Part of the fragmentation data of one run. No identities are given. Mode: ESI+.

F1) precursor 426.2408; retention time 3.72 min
STRONG [10-100%]: [89.058 105.032 106.036 133.084 149.058 150.061 151.064 177.110 211.095 213.099 230.066]
WEAK [0-10%]: [95.048 102.067 107.038 144.076 152.066 196.085 233.072 240.115 277.095 285.061 407.253]

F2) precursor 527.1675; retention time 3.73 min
STRONG [10-100%]: [181.048 182.051 185.079]
WEAK [0-10%]: [140.045 153.053 154.060 155.068 186.083 199.058 325.088 343.098]

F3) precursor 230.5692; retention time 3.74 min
STRONG [10-100%]: [77.037 95.046 105.032 149.058 160.989 179.000 197.010 215.020]
WEAK [0-10%]: [56.965 100.989 106.035 116.999 119.000 145.016 150.061 163.027 180.002 181.035 198.014 216.023]

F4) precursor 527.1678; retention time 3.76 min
STRONG [10-100%]: [181.048 182.051 185.079]
WEAK [0-10%]: [140.044 153.053 154.060 155.069 186.082 199.059 325.087]

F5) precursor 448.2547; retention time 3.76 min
STRONG [10-100%]: [87.042 89.058 99.043 133.085 144.076 149.059 177.110 196.086 218.097 233.074 234.080 235.082 240.110 251.078 277.093 425.212 425.718 445.213]
WEAK [0-10%]: [73.026 166.088 221.135 262.119]

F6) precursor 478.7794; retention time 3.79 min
STRONG [10-100%]: [87.042 89.058 99.042 111.042 133.084 151.037 155.069 177.111 233.077 267.118 267.152 268.124 279.135 297.144 349.177 393.204 435.213]
WEAK [0-10%]: [122.064 129.053 144.076 391.188 419.222]

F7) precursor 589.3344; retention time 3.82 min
STRONG [10-100%]: [87.043 89.057 111.043 113.057 133.063 133.084 137.058 145.085 155.068 175.096 177.110 181.047 181.085 185.078 243.119 287.142 331.171 365.130 377.147 586.294 586.800 587.297]

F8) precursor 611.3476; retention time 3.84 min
STRONG [10-100%]: [87.042 89.058 95.047 111.043 133.084 137.057 155.069 177.110 199.093 287.144 608.306 608.809 609.312]
WEAK [0-10%]: [131.070 239.146 243.119 283.173 327.199 331.175 375.194 393.203 437.230]

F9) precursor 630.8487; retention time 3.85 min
STRONG [10-100%]: [87.042 89.058 111.043 133.084 155.069 177.110 181.047 243.121 287.145 305.153 393.204 437.230 481.256 525.281]
WEAK [0-10%]: [131.070 137.059 199.095 217.102 261.129 331.168 349.179 569.303]

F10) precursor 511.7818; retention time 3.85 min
STRONG [10-100%]: [87.039 89.058 99.045 111.043 122.063 126.020 133.085 151.038 166.088 177.112 208.060 233.076 305.133 335.234 393.208 435.207 437.228 479.242 481.250 509.233 509.266 510.264]

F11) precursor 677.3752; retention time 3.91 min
STRONG [10-100%]: [89.058 133.084 437.228 481.255 674.346 674.848 675.349]
WEAK [0-10%]: [134.087 155.068 177.110 199.093 217.103 243.119 261.128 287.147 305.154 349.181 365.135 393.205 525.279 569.303 675.851]

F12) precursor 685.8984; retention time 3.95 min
STRONG [10-100%]: [89.058 133.084 177.111 243.119 287.147 305.154 349.181 393.206 437.231 481.256 525.283]
WEAK [0-10%]: [87.042 111.042 113.058 155.068 181.046 199.092 239.146 261.129 283.172 327.198 569.307]

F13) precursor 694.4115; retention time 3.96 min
STRONG [10-100%]: [87.042 89.058 133.084 177.110 261.131 287.146 305.153 349.181 393.205 437.229 481.253 525.279 569.304]
WEAK [0-10%]: [111.042 137.058 155.068 199.094 239.147 243.119 283.172 375.193 419.220]

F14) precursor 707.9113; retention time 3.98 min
STRONG [10-100%]: [87.042 89.058 133.084 155.068 177.110 239.145 243.121 287.145 349.179 393.204 437.231 481.254 525.278]
WEAK [0-10%]: [111.043 113.059 261.128 283.172 305.152 327.198 331.170 375.194 569.306]

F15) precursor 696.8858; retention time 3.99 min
STRONG [10-100%]: [87.043 89.058 133.084 155.068 177.110]
WEAK [0-10%]: [95.047 111.042 113.058 131.069 134.088 137.057 195.121 199.095 239.148 243.122 283.172 287.146 331.171 375.197 393.202 437.229 481.254]

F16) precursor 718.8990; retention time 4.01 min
STRONG [10-100%]: [87.042 89.058 133.084 177.110]
WEAK [0-10%]: [95.047 111.043 113.059 131.068 134.087 137.059 155.068 175.094 199.095 221.137 239.148 243.119 283.173 287.146 419.220 437.231 481.254 525.279]

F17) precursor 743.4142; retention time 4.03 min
STRONG [10-100%]: [87.042 89.058 131.069 133.084 155.068 177.111 437.230 481.255 525.279 569.305 740.384 740.886 741.388]
WEAK [0-10%]: [137.058 221.134 283.174 287.146 305.154 331.170 349.178 375.194 741.888]

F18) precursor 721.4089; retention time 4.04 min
STRONG [10-100%]: [87.042 89.057 133.085 177.111 718.370 718.874 719.372]
WEAK [0-10%]: [99.043 111.042 113.058 131.069 137.057 155.068 243.119 261.128 287.144 327.196 349.179 375.196 405.181 437.231 481.256]

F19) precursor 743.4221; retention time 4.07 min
STRONG [10-100%]: [87.042 89.059 133.084 134.087 177.110 181.049 525.278 740.387 740.883 741.389]
WEAK [0-10%]: [111.042 113.058 131.070 137.059 155.067 167.068 199.095 283.175 331.172 393.197 481.255 741.883]

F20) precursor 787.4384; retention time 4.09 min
STRONG [10-100%]: [87.043 89.058 131.069 133.084 177.110 393.204 437.230 481.253 525.281 569.301 784.411 784.911 785.415]
WEAK [0-10%]: [134.088 137.058 175.096 221.134 243.120 283.172 349.176 613.329 785.909]

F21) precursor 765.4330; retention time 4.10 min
STRONG [10-100%]: [87.042 89.058 133.084 155.068 177.110 181.047 437.234 525.282 762.395 762.900 763.402]
WEAK [0-10%]: [113.058 134.088 137.057 175.095 182.051 221.138 287.145 349.179 393.204 481.253 763.903]

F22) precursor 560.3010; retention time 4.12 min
STRONG [10-100%]: [87.042 89.058 111.042 133.084 137.059 155.069 177.109 217.104 261.128 305.154 337.097 349.175 393.203 437.227 438.236 481.254 482.259 525.280 526.283]
WEAK [0-10%]: [113.058 239.147 277.093]

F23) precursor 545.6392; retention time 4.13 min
STRONG [10-100%]: [89.058 133.084 177.109 233.075 337.100 337.248 338.103 393.203 412.275 437.229 481.255 525.278]
WEAK [0-10%]: [87.041 111.042 137.057 158.079 227.140 305.151 319.236 349.176 482.261 526.282]

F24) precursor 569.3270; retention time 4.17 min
STRONG [10-100%]: [87.041 89.058 133.084 137.057 177.110]
WEAK [0-10%]: [80.052 95.048 99.043 111.043 113.058 131.067 134.087 153.053 155.069 175.093 199.095 283.173 359.143 437.227 481.255 525.277 567.303]

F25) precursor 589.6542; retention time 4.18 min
STRONG [10-100%]: [87.042 89.058 133.084 155.070 177.110 261.129 305.153 349.178 365.130 393.206 437.226 481.254 525.279 526.287 569.299]
WEAK [0-10%]: [113.057 131.069 137.059 221.136 243.120 482.257 570.308]

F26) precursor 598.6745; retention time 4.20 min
STRONG [10-100%]: [87.043 89.058 111.042 133.084 134.088 177.110 393.199 437.230 481.255 525.276 569.303 595.330]
WEAK [0-10%]: [91.045 99.042 113.057 137.059 155.068 175.094 243.117 305.152 349.181 596.335]

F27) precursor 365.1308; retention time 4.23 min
STRONG [10-100%]: [95.085 155.104 195.098 221.104 247.083 249.146 263.209 281.218 349.197 349.243 363.212 365.132]
WEAK [0-10%]: [105.034 107.083 145.098 210.098 229.072 264.209 265.090 282.216 350.249 363.171]

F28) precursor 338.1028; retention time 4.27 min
STRONG [10-100%]: [99.042 105.030 105.068 107.084 123.080 125.094 135.080 149.055 149.093 167.153 215.018 289.090 335.179 336.180 338.104]
WEAK [0-10%]: [95.048 97.064 111.078 151.107 285.062 320.215 321.248]

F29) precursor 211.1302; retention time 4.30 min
STRONG [10-100%]: [95.047 105.032 149.058]
WEAK [0-10%]: [77.037 91.053 93.067 95.082 106.035 150.061]

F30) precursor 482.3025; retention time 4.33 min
STRONG [10-100%]: [107.083 158.079 171.116 197.132 209.131 211.145 227.140 229.155 235.145 317.223 318.226 335.232 336.235 353.242 354.250 410.264 411.267 428.273 429.278 479.221 479.254 480.262]

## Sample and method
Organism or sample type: Homo sapiens
Acquired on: maXis
Preparation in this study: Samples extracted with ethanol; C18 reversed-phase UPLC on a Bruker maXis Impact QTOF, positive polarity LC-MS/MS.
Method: C18 RP-UPLC maXis Impact positive mode
Clinical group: healthy late preterm infant
Material: feces
